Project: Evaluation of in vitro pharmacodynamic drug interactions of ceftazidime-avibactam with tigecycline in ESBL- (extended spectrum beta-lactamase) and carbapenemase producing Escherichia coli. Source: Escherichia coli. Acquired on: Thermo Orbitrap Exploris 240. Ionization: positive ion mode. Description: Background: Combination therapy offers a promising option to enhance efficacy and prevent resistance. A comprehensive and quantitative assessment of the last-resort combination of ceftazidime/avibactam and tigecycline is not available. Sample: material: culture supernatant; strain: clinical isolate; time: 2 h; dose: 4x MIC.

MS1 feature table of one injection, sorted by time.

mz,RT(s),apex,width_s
62.7880,172,6.1e5,15
306.1082,173,2.7e6,6
156.1130,173,1.2e6,7
288.0977,173,1.1e6,6
619.3080,173,7.7e5,19
231.1641,173,7.3e5,4
559.3315,173,6.7e5,19
554.3178,173,6.1e5,26
183.1491,174,7.0e5,12
231.1625,174,1.5e6,18
722.3898,174,6.8e5,9
251.0971,174,6.0e5,31
132.1017,175,6.7e6,4
251.1569,175,2.6e6,28
701.4071,175,1.3e6,21
599.3280,176,8.2e5,16
164.0705,176,8.2e5,9
219.1127,176,6.9e5,10
240.1018,177,6.5e6,12
644.3758,177,2.2e6,8
558.3278,177,2.0e6,21
721.3871,177,1.7e6,19
378.2134,177,1.1e6,24
267.1613,177,1.0e6,5
209.1284,177,8.3e5,17
554.2817,177,6.9e5,18
408.2492,178,7.2e6,11
350.2073,178,5.3e6,12
251.1428,178,1.5e6,7
741.4285,178,9.2e5,9
235.1440,178,7.7e5,13
128.0705,178,7.2e5,39
446.3053,178,6.4e5,12
719.4329,178,6.3e5,13
699.3913,179,1.1e6,20
265.1449,179,9.1e5,7
635.4120,179,6.2e5,11
120.0807,180,3.2e6,16
721.4489,180,8.3e5,10
358.1429,180,6.4e5,22
